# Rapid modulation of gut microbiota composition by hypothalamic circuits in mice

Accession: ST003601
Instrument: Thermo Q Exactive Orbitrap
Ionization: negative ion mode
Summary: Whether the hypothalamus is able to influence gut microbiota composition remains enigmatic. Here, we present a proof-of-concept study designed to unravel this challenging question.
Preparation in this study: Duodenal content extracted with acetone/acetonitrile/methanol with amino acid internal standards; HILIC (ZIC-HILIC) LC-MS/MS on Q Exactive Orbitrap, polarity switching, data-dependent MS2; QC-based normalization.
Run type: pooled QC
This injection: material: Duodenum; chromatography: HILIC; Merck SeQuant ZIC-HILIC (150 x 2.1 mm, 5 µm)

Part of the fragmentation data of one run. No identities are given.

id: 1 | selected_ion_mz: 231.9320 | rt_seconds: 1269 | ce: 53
Mass	RA [%]
61.988	100
91.990	37
104.040	22
192.181	22
182.780	21
103.931	21

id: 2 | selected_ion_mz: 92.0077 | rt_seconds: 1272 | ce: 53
Mass	RA [%]
63.034	100

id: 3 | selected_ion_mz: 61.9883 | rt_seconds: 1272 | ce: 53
Mass	RA [%]
61.988	100

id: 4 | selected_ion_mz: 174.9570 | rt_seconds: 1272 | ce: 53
Mass	RA [%]
118.968	100
146.962	54
90.972	39
91.991	26
100.059	13
65.893	11
79.887	10
78.910	10

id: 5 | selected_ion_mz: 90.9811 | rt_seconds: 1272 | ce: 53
Mass	RA [%]
62.309	100
51.199	92

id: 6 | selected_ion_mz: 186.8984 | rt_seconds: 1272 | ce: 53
Mass	RA [%]
61.988	100
122.896	44
91.992	17
142.007	11
186.899	11
111.955	11
54.009	9
52.036	8

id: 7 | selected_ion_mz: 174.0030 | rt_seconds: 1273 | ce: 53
Mass	RA [%]
61.988	100
128.037	15
112.112	11
71.916	11
91.989	11
103.014	9
54.904	8

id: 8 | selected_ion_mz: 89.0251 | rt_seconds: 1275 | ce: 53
Mass	RA [%]
89.025	100
71.014	4
57.154	2
56.058	2

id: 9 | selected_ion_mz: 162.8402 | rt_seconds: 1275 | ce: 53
Mass	RA [%]
162.840	100
61.988	15
141.110	4
91.989	4
55.075	3

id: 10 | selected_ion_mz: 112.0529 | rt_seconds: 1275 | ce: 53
Mass	RA [%]
112.053	100
91.991	17
69.141	12
72.092	9
58.469	9
67.853	8
53.823	7

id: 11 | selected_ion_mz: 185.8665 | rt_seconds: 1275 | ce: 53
Mass	RA [%]
61.988	100
139.874	69
157.884	46
88.863	12
57.976	11
62.065	10

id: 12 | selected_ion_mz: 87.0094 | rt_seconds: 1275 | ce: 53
Mass	RA [%]
85.357	100
58.906	100

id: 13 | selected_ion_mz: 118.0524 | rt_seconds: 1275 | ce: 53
Mass	RA [%]
74.025	100
59.720	41
56.288	37

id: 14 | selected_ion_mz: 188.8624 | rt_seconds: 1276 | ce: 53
Mass	RA [%]
61.988	100
124.893	24
127.555	19
60.429	15

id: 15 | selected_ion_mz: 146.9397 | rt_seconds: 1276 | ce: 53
Mass	RA [%]
61.988	100

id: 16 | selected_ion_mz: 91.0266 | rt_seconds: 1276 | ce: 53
Mass	RA [%]
60.077	100
64.691	92
83.799	86

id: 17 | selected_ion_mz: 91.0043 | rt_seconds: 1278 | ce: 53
Mass	RA [%]
51.358	100
56.891	99

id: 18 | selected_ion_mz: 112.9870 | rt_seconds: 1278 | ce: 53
Mass	RA [%]
68.996	100
91.990	4
112.987	3

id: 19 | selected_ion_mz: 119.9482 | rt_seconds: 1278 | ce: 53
Mass	RA [%]
61.988	100
102.496	7
102.552	6
64.242	6
56.052	5
62.437	5
63.856	5

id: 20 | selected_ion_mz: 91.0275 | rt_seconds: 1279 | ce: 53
Mass	RA [%]
87.427	100
79.800	94
87.296	90
54.574	85
61.847	85
59.781	84
63.838	84

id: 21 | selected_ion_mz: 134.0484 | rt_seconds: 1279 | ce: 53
Mass	RA [%]
134.048	100
107.038	41
88.403	18
53.220	17
130.364	17
53.945	15

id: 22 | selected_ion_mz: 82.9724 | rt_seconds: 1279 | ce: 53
Mass	RA [%]
75.885	100
81.395	93

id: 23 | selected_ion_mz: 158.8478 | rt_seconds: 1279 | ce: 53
Mass	RA [%]
158.848	100
104.129	73
72.958	63
91.992	55

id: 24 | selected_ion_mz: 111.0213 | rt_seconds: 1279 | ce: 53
Mass	RA [%]
111.021	100
80.761	73
71.887	60
50.177	60
54.603	59
72.524	59
72.398	56
57.394	55
72.460	53
51.775	51

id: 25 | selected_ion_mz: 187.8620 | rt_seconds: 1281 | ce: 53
Mass	RA [%]
61.988	100
141.869	62
159.880	37
187.862	6

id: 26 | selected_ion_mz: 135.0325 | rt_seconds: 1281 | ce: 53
Mass	RA [%]
92.026	100
135.033	52
65.015	45
89.026	29
66.010	21
91.991	9
99.998	8

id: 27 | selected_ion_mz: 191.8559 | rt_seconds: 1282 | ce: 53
Mass	RA [%]
145.864	100
163.874	45
191.856	7

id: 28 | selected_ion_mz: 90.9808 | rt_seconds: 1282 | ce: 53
Mass	RA [%]
83.284	100
54.102	96
65.535	92
67.676	91
57.436	82
53.353	79

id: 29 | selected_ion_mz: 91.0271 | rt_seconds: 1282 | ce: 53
Mass	RA [%]
68.044	100
58.012	82
50.009	72
53.885	70

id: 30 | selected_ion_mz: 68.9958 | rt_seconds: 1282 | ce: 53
Mass	RA [%]
56.107	100
